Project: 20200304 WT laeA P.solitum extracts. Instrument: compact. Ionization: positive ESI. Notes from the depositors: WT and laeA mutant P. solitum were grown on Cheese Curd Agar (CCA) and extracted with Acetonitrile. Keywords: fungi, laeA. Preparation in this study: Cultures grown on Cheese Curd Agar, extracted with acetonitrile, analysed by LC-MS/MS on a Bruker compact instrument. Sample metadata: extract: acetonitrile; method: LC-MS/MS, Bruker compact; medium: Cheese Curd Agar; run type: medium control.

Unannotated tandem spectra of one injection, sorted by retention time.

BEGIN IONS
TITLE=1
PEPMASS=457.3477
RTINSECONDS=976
172.1237 1
183.1130 1
320.2481 4
331.1188 1
345.1393 1
354.2549 1
455.2456 1
455.2939 1
455.3315 2
457.3481 100
END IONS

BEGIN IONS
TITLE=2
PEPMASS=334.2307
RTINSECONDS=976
111.1144 12
119.0863 100
120.9758 12
129.9862 21
200.2145 13
240.2684 26
241.2757 27
275.2244 15
332.2216 27
332.3450 21
END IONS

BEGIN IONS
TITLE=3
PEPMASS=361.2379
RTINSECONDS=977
116.0540 10
119.0865 46
170.0146 9
170.9695 13
184.9773 11
249.1133 25
250.1258 9
268.3021 39
318.2347 13
361.2387 100
END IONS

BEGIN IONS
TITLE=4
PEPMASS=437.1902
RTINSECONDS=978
129.9927 7
246.1253 6
303.1321 7
332.2120 10
336.1686 7
372.2924 6
435.2251 10
435.2700 12
435.3599 6
437.1909 100
END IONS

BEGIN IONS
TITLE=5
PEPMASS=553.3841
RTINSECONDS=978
133.0824 13
177.1205 15
263.2045 12
313.1768 100
314.1877 15
318.2708 11
359.2257 16
550.6284 19
551.3523 69
551.6139 14
END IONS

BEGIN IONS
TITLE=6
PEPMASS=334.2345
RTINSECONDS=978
119.0838 100
120.0869 45
135.0990 15
136.1117 26
147.0469 17
159.0786 16
240.2666 62
241.2706 19
332.2188 16
332.3376 16
END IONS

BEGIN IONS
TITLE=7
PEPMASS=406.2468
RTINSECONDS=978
98.0314 14
119.0837 35
155.0631 16
174.0551 14
196.1118 100
197.1106 15
292.1111 14
293.1351 66
299.1342 15
391.2203 25
END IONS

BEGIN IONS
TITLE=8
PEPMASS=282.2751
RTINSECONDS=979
95.0846 100
97.0636 55
97.1012 66
100.0749 57
107.0864 50
109.0996 39
111.0790 36
114.0905 37
121.0997 28
135.1174 20
END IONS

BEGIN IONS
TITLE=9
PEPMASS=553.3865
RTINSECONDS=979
224.0915 12
263.2014 16
313.1817 100
313.2397 19
314.1824 38
449.3508 24
551.3065 25
551.3599 88
551.6313 15
553.3831 44
END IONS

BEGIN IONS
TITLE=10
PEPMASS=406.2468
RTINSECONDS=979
98.0307 25
112.0456 19
119.0828 30
120.0855 22
142.0548 20
196.1099 100
217.1115 20
293.1321 58
336.2475 51
364.9077 20
END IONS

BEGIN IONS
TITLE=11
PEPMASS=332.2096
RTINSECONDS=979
119.0850 86
129.9863 24
130.0112 17
167.1001 22
194.1150 15
212.2326 21
240.2726 17
313.1021 28
330.2268 100
330.3253 39
END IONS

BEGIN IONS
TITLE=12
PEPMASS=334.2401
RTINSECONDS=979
116.9739 10
119.0850 100
120.0896 12
129.9937 16
134.0991 12
212.2429 11
219.1703 12
240.2670 37
332.2296 20
334.2368 23
END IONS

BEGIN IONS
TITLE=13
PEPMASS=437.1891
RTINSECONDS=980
119.0887 7
141.1653 5
174.1249 6
180.0274 8
215.0310 6
246.1089 5
312.0983 6
357.1502 8
435.2293 7
437.1924 100
END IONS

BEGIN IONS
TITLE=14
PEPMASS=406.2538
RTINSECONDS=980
119.0850 3
142.0631 3
155.0659 2
196.1128 10
230.8941 2
292.1389 2
293.1344 8
323.1295 2
404.2757 3
406.2591 100
END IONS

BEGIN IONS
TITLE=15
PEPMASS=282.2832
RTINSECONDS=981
95.0853 100
97.0633 42
97.1006 60
100.0770 36
107.0844 48
109.1010 18
111.0787 31
114.0919 23
121.1007 38
240.2663 20
END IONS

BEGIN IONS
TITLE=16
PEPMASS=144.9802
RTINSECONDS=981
97.0928 3
98.9493 4
103.9563 37
105.9525 9
121.9649 100
123.9629 21
131.9597 67
132.9623 10
133.9586 33
135.9837 4
END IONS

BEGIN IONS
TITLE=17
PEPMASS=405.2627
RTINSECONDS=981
112.0510 2
119.0829 4
155.0691 2
196.1121 4
273.1624 1
293.1314 3
318.2369 1
390.2161 2
391.2202 2
405.2609 100
END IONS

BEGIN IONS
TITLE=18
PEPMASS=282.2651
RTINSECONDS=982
95.0860 47
97.1007 100
109.1003 46
111.1164 45
114.0912 52
128.1066 47
135.1176 49
149.1312 44
247.2406 44
265.2546 44
END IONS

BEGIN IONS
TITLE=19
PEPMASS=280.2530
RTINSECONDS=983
95.0851 87
97.0638 83
97.1028 100
100.0757 33
107.0846 28
109.1008 30
111.0795 34
114.0919 29
121.1001 37
135.1164 19
END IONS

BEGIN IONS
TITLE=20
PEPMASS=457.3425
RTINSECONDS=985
119.0810 2
170.9662 1
256.2619 1
313.1575 1
320.2573 3
411.2086 1
455.2436 1
455.3303 3
455.3895 1
457.3491 100
END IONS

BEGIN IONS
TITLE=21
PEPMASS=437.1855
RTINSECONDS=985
111.1192 5
129.9916 5
158.9883 4
279.2186 5
301.9969 6
435.1716 5
435.2183 7
435.2937 4
435.3609 5
437.1865 100
END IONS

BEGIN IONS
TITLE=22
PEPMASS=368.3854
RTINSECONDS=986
97.1016 15
107.0857 27
128.1470 15
129.9838 16
130.1586 50
131.1686 15
232.1122 19
261.1513 13
312.3238 100
313.3319 41
END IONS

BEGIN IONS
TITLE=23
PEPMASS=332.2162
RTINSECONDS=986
119.0845 100
119.1081 8
120.0854 11
163.0172 8
174.1331 8
212.2193 7
238.1637 18
240.2664 26
247.0977 12
288.2193 13
END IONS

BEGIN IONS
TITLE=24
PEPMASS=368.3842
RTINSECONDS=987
130.1566 100
131.1659 36
144.1374 23
161.0541 21
198.1243 20
256.2588 34
312.3269 97
313.3382 21
324.3206 45
324.3570 19
END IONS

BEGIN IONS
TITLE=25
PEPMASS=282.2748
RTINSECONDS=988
95.0861 65
97.0652 33
97.1011 100
100.0750 61
107.0837 50
109.1003 38
111.0807 21
114.0931 24
121.0998 47
123.1171 19
END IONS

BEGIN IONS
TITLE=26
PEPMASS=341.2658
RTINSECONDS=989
95.0854 58
96.0872 60
114.0914 100
129.9879 71
171.0933 55
172.0972 56
190.0114 53
224.0166 55
232.0918 72
318.2588 62
END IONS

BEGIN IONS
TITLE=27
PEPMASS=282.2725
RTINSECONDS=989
95.0850 63
97.0662 69
97.1002 100
100.0759 68
107.0856 72
109.0999 85
111.0807 48
114.0896 31
121.1031 47
135.1140 39
END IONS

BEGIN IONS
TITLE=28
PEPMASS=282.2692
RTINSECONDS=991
95.0861 70
97.0646 51
97.1013 100
100.0765 47
107.0845 38
109.1024 35
111.0801 40
114.0963 22
121.1003 52
135.1125 23
END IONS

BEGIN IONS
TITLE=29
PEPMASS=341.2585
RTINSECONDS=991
108.0867 96
126.1136 63
129.9838 100
136.1253 63
143.0853 69
161.0162 65
184.2078 68
186.2177 71
215.1144 76
339.1292 74
END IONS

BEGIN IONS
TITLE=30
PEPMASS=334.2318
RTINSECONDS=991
117.0725 13
119.0841 100
120.0926 9
123.0841 9
129.9881 29
194.1309 10
219.1653 10
240.2680 37
241.2733 11
332.2319 25
END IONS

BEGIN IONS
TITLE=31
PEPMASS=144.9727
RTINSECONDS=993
103.9553 34
105.9506 10
106.9037 3
121.9650 62
123.9632 50
126.9676 3
131.9603 100
132.9620 3
133.9591 28
137.9768 3
END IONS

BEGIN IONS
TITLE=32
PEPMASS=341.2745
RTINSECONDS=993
103.0163 15
105.0718 9
109.1040 9
128.1389 9
129.9831 16
154.1408 11
230.1258 10
266.2680 10
339.1165 11
341.2721 100
END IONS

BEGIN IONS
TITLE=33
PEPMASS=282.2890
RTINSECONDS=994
95.0844 100
97.0625 82
97.1009 80
100.0756 64
107.0852 81
109.1001 43
111.0795 33
114.0918 32
121.1007 57
135.1163 27
END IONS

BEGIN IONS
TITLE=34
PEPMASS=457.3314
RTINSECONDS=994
219.1713 42
316.1166 42
318.2306 48
319.2475 49
320.2457 65
329.0984 44
331.1191 58
347.0996 50
455.3301 77
455.3559 100
END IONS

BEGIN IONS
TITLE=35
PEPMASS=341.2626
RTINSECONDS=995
97.0987 7
106.0866 7
126.9691 6
129.9877 7
142.9347 7
179.1417 8
208.1510 6
233.0847 9
339.2400 6
341.2643 100
END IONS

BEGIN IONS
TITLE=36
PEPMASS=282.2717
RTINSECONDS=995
95.0847 73
97.0639 55
97.1003 100
100.0768 40
107.0852 32
109.1001 26
111.0812 26
121.1015 41
128.1064 20
134.0975 32
END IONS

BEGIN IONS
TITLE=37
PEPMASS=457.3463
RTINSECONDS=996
129.9877 1
168.1075 1
175.1528 2
181.0795 1
320.2495 6
331.1178 2
373.2477 1
455.2055 2
455.3256 2
457.3498 100
END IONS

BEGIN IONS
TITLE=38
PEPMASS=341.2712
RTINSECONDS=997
95.0863 71
98.0658 84
107.0857 90
114.0916 75
156.1747 100
169.1268 73
202.2157 78
228.2429 86
238.2243 81
242.2787 73
END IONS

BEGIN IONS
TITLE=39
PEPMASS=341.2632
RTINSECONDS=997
97.1011 25
109.1029 14
110.1125 14
129.9837 16
135.1360 16
147.1149 15
165.0112 15
187.1662 14
210.1077 15
341.2653 100
END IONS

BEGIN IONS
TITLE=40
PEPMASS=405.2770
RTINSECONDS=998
112.0489 24
119.0837 51
129.9834 17
142.0589 29
171.0627 21
196.1088 100
293.1344 59
319.2519 17
403.2382 17
403.2953 17
END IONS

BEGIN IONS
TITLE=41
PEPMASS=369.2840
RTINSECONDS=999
129.9888 30
134.9996 33
232.0853 77
283.2666 100
286.3233 34
312.3371 53
324.3248 86
325.3279 37
333.2683 33
367.1900 41
END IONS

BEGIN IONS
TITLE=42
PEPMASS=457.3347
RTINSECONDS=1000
129.9872 43
133.0863 57
200.1962 34
227.2025 41
320.2651 100
323.1192 35
329.1173 36
332.1119 36
455.1979 46
455.3321 79
END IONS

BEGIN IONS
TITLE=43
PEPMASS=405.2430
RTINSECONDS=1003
129.9862 33
232.0922 30
318.2383 72
320.2570 55
336.2478 71
337.2465 37
339.1549 49
359.2651 32
403.1789 42
403.2508 100
END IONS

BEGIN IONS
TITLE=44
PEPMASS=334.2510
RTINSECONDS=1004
116.0580 9
119.0848 100
120.0944 8
129.9881 35
161.0147 9
180.0974 12
212.2293 9
240.2662 34
241.2769 7
332.2146 10
END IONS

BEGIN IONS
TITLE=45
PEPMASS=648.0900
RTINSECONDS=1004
186.1341 63
281.0537 65
389.2454 62
437.2083 64
447.2832 71
563.4059 57
581.3461 100
612.4563 55
645.1824 51
645.4413 68
END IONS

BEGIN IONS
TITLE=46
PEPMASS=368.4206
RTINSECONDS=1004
129.9846 4
194.1114 4
207.0022 3
232.0954 9
232.9792 4
233.8291 3
324.3304 9
325.3607 3
333.2458 7
368.4241 100
END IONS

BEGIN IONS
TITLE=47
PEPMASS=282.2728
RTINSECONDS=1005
95.0853 100
97.0641 71
97.1012 99
100.0759 78
107.0856 43
109.0989 63
111.0801 35
114.0892 54
121.1018 62
135.1155 43
END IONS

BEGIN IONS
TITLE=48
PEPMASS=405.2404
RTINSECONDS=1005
112.0479 21
119.0823 29
142.0577 19
196.1100 100
197.1134 18
232.0944 21
293.1332 52
294.1406 18
336.2409 18
403.2464 17
END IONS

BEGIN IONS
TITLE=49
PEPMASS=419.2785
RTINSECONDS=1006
119.0849 34
129.9944 5
211.0761 3
284.2960 4
286.1281 4
293.1336 4
302.1502 6
350.2263 4
417.2802 80
419.2769 100
END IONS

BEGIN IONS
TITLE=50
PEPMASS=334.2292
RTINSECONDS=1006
115.0579 11
119.0860 100
120.0888 13
129.9893 30
134.0942 14
204.9872 13
212.2418 15
240.2723 20
241.2690 12
332.2119 25
END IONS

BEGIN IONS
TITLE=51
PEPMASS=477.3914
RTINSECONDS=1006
129.9964 13
232.1005 12
372.2375 12
449.1487 12
474.3463 18
475.2399 10
475.2926 12
475.3495 100
475.4591 12
477.3925 50
END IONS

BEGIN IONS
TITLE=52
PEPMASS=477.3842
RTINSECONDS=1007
129.9854 12
135.0060 11
172.1170 11
205.0830 10
238.1168 11
371.1572 9
474.3347 10
474.4805 9
475.3456 100
477.3854 42
END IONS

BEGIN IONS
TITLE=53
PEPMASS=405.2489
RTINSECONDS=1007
119.0845 49
132.9864 18
142.0570 31
196.1093 100
197.1177 35
284.2677 19
293.1295 60
336.2540 21
390.2321 25
403.2973 17
END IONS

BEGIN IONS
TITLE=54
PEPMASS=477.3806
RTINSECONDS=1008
129.9892 11
172.1136 11
286.0328 10
365.3115 14
371.1553 15
474.3455 23
475.2806 20
475.3570 100
475.4193 14
475.4459 13
END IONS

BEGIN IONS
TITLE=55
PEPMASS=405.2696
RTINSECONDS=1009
112.0471 16
119.0845 43
135.0044 15
142.0572 40
196.1108 100
293.1361 84
336.2496 18
390.2304 26
403.2303 25
403.2776 18
END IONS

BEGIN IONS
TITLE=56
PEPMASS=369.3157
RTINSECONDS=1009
102.0944 27
129.9876 63
212.1361 31
232.0889 55
233.0959 26
283.2640 100
324.3297 92
325.3204 42
367.1932 28
367.4159 35
END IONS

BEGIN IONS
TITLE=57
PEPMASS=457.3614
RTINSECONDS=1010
129.9849 53
167.1152 22
227.2003 25
315.1243 32
319.2459 29
320.2562 100
331.1220 54
455.2104 30
455.3317 63
455.3723 32
END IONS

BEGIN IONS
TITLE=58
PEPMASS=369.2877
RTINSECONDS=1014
129.1486 25
129.9896 45
163.0011 32
207.0212 26
232.0914 72
233.1059 27
269.2590 25
283.2632 46
324.3237 100
325.3272 38
END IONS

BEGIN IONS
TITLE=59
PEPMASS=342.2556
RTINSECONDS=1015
99.0795 9
120.9776 9
131.0556 9
134.9946 12
150.1283 8
154.9664 14
232.9785 11
255.2272 11
340.3566 18
340.3948 100
END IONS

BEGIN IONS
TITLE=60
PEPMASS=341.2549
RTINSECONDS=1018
95.0928 49
97.0656 53
109.1009 51
129.9848 100
131.0158 46
137.0900 49
156.0757 70
161.0239 49
198.1595 50
211.0000 54
END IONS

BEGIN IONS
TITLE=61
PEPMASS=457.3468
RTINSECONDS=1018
118.9697 1
129.9884 1
200.2030 1
283.2717 1
315.1255 1
320.2495 4
323.1180 2
455.3069 2
455.3458 1
457.3476 100
END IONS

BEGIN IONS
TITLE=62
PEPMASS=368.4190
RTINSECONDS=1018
133.0625 6
135.0789 4
147.0852 3
201.1361 4
212.1336 3
232.0875 10
232.9875 5
283.2609 8
324.3280 8
368.4232 100
END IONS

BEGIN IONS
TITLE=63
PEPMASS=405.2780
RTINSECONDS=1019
119.0925 24
135.0043 26
142.0608 32
196.1077 100
197.1164 26
293.1422 34
294.1371 25
336.2504 28
390.2219 24
391.2211 26
END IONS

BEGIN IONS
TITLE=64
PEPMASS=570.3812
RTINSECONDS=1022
129.9887 16
232.0950 7
285.2978 7
334.2412 8
437.2069 13
465.1381 8
501.4164 7
568.4665 9
568.5496 7
570.3775 100
END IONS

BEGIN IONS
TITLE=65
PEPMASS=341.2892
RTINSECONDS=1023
109.0976 52
129.9897 84
134.9984 55
147.1143 58
161.0228 79
166.1642 68
200.1985 100
230.2765 74
232.0951 62
339.1234 53
END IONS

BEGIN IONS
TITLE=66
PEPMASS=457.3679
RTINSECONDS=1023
119.0958 19
129.9895 31
200.2008 36
227.2007 22
313.1629 17
320.2501 100
321.2617 21
323.1162 31
329.0919 23
455.3292 39
END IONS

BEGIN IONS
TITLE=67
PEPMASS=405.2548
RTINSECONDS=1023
119.0838 4
135.0032 3
142.0577 1
196.1100 5
204.0580 1
293.1382 4
390.2239 2
391.2200 2
403.2315 2
405.2597 100
END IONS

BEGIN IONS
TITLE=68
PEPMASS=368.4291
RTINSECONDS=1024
126.9696 3
129.9873 3
135.1182 2
162.9947 2
230.2458 3
232.0884 8
233.1274 3
235.0631 2
324.3253 5
368.4249 100
END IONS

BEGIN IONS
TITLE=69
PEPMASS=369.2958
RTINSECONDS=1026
129.9857 10
135.0079 10
185.0947 12
232.0900 17
235.2117 11
245.3032 11
262.9848 10
283.2713 19
324.3274 27
369.2950 100
END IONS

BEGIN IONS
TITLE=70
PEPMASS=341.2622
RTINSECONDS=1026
97.1024 23
118.9710 16
129.1057 13
129.9869 12
130.0449 11
135.0066 18
150.0226 13
186.2141 14
339.1636 11
341.2642 100
END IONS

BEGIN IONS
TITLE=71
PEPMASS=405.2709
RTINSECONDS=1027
119.0837 27
135.0025 46
142.0570 25
155.0675 25
196.1133 99
197.1184 24
200.1003 20
232.0868 22
293.1336 100
390.2156 17
END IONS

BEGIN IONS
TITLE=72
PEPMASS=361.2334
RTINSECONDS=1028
103.0590 10
119.0870 36
158.9609 15
184.9763 10
193.1179 9
226.0458 9
268.3023 18
269.3036 14
359.2096 10
361.2305 100
END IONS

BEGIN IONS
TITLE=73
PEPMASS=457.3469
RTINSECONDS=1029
129.9869 2
167.1074 1
189.0500 1
252.9619 1
283.2656 2
320.2546 4
321.2650 1
323.1155 1
455.3284 2
457.3500 100
END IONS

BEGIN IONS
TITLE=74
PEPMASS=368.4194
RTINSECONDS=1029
126.9723 2
135.0805 2
202.2411 2
232.0915 6
250.0165 2
283.2720 4
324.3200 5
325.3855 2
366.2424 2
368.4226 100
END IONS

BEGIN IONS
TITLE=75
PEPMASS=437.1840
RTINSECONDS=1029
102.0912 36
129.9859 87
188.9886 43
191.0627 37
232.0938 100
301.1691 60
303.1153 71
332.2256 43
435.2381 38
435.2884 38
END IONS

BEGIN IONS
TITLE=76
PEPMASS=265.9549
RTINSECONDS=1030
119.0887 8
129.9854 100
130.9958 11
132.9942 9
133.0949 8
157.0722 9
158.9767 11
174.9663 8
196.0590 8
228.2341 12
END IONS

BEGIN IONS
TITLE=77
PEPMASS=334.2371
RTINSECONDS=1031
107.0863 11
119.0836 100
120.0843 12
129.9899 67
204.9795 8
240.2685 30
273.1687 8
332.2151 17
332.3348 8
334.2350 10
END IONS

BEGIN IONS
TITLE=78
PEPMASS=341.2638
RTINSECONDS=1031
111.0787 11
126.1536 6
128.1077 7
135.0026 12
170.1959 7
213.1085 8
254.0013 6
271.1484 6
339.1291 9
341.2612 100
END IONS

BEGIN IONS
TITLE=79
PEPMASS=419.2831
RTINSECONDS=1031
119.0841 25
129.9852 9
135.0089 6
149.0287 8
200.0934 6
218.0762 6
233.0758 6
389.2405 5
407.2345 5
417.2790 100
END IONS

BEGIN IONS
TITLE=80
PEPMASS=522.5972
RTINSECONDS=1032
129.9913 6
147.0038 4
158.9673 8
226.9606 5
232.0888 6
318.2443 18
320.2626 7
520.3334 9
520.3742 11
522.5981 100
END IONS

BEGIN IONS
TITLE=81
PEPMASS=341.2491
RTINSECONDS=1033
109.0987 43
123.1165 48
129.9851 80
134.9967 51
155.1441 100
186.2212 70
200.2118 55
269.2014 55
298.3305 46
339.1262 43
END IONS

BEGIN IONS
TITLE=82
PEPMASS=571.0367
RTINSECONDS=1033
129.9853 9
158.9644 9
285.1158 8
437.1953 16
438.2136 8
568.5750 11
569.3849 14
569.4040 14
569.4621 14
571.0432 100
END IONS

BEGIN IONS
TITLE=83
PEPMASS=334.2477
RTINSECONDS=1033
103.0501 13
119.0143 11
119.0828 79
129.9851 100
131.9915 16
133.0032 12
240.2644 39
257.2170 11
332.2130 20
332.3281 13
END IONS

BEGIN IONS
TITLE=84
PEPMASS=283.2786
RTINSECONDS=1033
95.0845 83
97.0639 82
97.0995 100
100.0756 49
107.0865 67
109.1006 35
111.0798 53
114.0894 49
121.0999 21
134.0970 25
END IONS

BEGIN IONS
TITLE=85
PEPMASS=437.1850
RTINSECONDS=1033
129.9884 6
232.0860 6
233.0948 6
303.1129 4
329.1108 5
337.1551 4
371.1878 5
435.2109 7
435.2858 6
437.1894 100
END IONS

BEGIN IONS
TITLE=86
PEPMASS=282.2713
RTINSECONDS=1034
95.0845 100
97.0640 49
97.1012 95
100.0752 78
107.0851 64
109.1015 39
111.0779 45
114.0897 26
121.1001 39
135.1172 20
END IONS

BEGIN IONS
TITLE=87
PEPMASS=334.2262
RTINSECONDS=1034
103.0507 12
117.0685 14
119.0840 100
121.1081 13
129.9880 89
148.0006 13
192.1867 13
240.2721 26
332.2217 20
332.3204 14
END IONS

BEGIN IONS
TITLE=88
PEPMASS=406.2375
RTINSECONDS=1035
135.0034 100
165.0228 28
221.1401 26
232.0871 40
320.2500 38
323.1234 30
336.2576 78
339.1731 31
404.2517 32
404.3175 48
END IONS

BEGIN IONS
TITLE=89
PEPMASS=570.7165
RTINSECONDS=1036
135.0023 3
226.9556 3
265.9573 8
437.1884 8
501.3690 3
568.4751 4
568.5390 3
568.8535 3
569.1375 3
570.7126 100
END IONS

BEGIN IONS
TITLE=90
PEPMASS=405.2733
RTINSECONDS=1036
112.0498 24
119.0845 65
127.0353 20
132.9846 19
135.0020 34
142.0572 39
196.1118 100
232.0914 28
293.1310 43
336.2488 24
END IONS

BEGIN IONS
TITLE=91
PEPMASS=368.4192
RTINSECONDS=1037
109.0982 3
135.0077 2
135.0805 3
212.1496 2
232.0903 9
232.9801 3
324.3196 8
325.3418 2
366.2400 2
368.4238 100
END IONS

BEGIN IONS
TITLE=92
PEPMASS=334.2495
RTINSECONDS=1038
117.0684 10
119.0844 100
121.0956 10
129.9870 58
130.9901 10
158.9590 10
194.1062 9
219.1691 9
240.2730 21
332.2191 20
END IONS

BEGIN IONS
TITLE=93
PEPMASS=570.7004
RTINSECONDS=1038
226.9509 100
265.9614 52
266.0369 44
304.9673 46
316.2251 52
368.0667 73
401.9333 56
490.9649 58
568.3541 91
568.4612 44
END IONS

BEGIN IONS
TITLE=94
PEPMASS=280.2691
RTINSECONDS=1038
95.0854 100
97.0642 52
97.1010 80
100.0746 59
107.0851 52
109.1008 31
111.0786 18
111.1175 23
114.0989 25
121.0998 22
END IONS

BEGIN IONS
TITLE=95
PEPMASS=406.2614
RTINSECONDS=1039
119.0875 6
132.9851 4
135.0053 4
142.0601 4
155.0649 2
196.1102 9
197.1127 2
232.0924 2
293.1368 9
406.2578 100
END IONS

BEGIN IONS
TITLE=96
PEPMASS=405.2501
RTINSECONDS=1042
119.0848 33
134.9996 30
187.0723 14
196.1092 100
232.0920 22
293.1375 48
318.2525 21
336.2445 26
336.2734 16
337.2531 13
END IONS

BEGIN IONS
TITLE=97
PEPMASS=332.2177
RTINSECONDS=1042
113.0907 10
117.0609 11
117.0791 10
118.0896 12
119.0875 100
129.9851 58
134.1049 19
238.1569 16
240.2700 34
276.1710 10
END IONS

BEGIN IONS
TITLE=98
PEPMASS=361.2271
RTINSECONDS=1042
110.0945 26
118.9684 36
119.0837 100
158.9609 77
163.1353 26
226.9506 51
268.2953 56
340.9956 30
359.1905 34
359.2451 31
END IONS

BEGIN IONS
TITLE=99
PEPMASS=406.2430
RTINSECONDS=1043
112.0498 36
119.0862 33
132.9871 27
135.0018 34
142.0594 23
171.0626 22
196.1100 100
232.0965 21
293.1333 83
293.1765 20
END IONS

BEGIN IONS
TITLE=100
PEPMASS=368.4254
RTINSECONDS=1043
129.9807 2
164.9241 2
198.1864 2
199.9650 2
219.0524 2
232.0970 3
233.0878 2
262.1622 2
324.3240 4
368.4215 100
END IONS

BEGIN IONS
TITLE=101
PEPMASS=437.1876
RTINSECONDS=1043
107.9660 25
129.9863 100
130.0067 22
206.0994 20
232.0918 27
303.1112 30
330.1821 18
332.2175 44
357.1598 24
435.2502 68
END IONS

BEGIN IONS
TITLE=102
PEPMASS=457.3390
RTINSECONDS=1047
129.9868 65
181.0814 41
283.2640 100
313.1598 28
320.2484 91
321.2503 57
322.2734 31
331.1073 33
455.2130 54
455.3510 56
END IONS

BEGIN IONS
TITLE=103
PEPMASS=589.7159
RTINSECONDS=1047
129.9836 62
132.9860 41
135.0101 65
158.9612 100
226.9503 40
318.2383 77
319.2353 56
503.3286 41
587.4020 49
587.5582 54
END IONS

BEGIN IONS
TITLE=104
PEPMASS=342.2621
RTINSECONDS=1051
102.1010 12
130.1260 14
183.1369 11
205.0785 13
209.0967 13
255.1491 14
255.2263 17
273.1648 31
326.1836 11
340.3941 100
END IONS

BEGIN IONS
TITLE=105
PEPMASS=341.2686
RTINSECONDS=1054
100.0762 44
114.0915 41
123.1126 33
131.1020 30
135.0015 100
158.9596 28
187.0611 27
232.0835 52
232.9753 33
296.3148 44
END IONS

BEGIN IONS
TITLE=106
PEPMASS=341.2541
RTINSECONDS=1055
97.0624 33
97.0984 52
107.9687 47
124.1199 36
134.9994 100
203.0607 34
213.2510 30
232.0916 34
255.2480 43
339.2169 30
END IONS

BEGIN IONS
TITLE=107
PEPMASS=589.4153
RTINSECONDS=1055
129.9905 54
158.9668 46
226.9535 91
318.2321 100
319.2402 32
320.2472 32
347.0546 31
435.0994 33
587.4103 51
587.5275 31
END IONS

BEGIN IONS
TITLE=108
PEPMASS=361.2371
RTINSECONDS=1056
118.9713 8
119.0856 34
158.9632 48
184.9788 8
184.9922 9
193.1183 8
226.9514 21
268.2974 30
359.2003 8
361.2356 100
END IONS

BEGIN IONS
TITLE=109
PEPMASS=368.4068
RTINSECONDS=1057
129.9865 27
232.0933 59
232.9771 19
269.2596 32
283.2605 23
324.3235 100
324.3586 20
333.2552 18
366.2292 19
366.3072 28
END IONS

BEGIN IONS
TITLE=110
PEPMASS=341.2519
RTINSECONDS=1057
121.1006 63
125.0994 62
135.0024 74
135.0175 81
154.9703 60
186.2201 80
210.9646 89
255.2625 65
324.1640 78
339.1250 100
END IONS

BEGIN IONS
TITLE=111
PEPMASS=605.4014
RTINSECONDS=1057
129.9878 82
158.9718 33
197.9769 35
226.9500 84
265.9635 100
318.2422 26
537.3341 32
603.4032 42
603.4507 48
603.4982 36
END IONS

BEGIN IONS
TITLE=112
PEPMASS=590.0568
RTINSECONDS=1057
129.9863 12
158.9620 18
226.9497 13
318.2381 22
319.2417 6
587.3993 6
587.5474 11
588.3593 6
588.3953 6
590.0518 100
END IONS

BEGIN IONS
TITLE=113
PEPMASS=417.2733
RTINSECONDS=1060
107.9630 31
119.0842 30
129.9877 59
135.0041 34
151.9704 26
172.1101 21
283.2642 43
350.2264 26
415.2393 21
415.3007 100
END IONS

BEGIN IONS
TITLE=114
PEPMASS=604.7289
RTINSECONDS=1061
129.9886 36
132.9947 12
158.9616 22
197.9757 33
226.9509 50
265.9649 31
318.2476 14
537.3351 17
602.4418 15
604.7317 100
END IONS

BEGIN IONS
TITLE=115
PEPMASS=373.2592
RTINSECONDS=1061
129.9870 29
130.0110 4
218.0671 5
283.2627 33
284.2698 5
304.2275 4
343.2134 4
371.2785 4
371.3189 6
373.2542 100
END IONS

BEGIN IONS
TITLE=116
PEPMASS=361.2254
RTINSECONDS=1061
118.9675 21
119.0844 57
129.9834 29
158.9622 100
184.9818 20
226.9473 99
228.2392 20
249.1087 33
268.2972 28
359.2518 23
END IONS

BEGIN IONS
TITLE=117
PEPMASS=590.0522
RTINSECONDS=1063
226.9496 17
318.2372 16
350.2442 4
483.1408 4
483.3003 4
587.3529 4
587.5948 4
588.3835 6
588.5475 5
590.0577 100
END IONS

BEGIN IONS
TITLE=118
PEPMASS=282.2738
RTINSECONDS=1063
95.0856 58
97.1008 100
111.1163 49
114.0906 57
121.1010 40
128.1072 42
149.1326 41
163.1487 38
247.2400 68
265.2527 46
END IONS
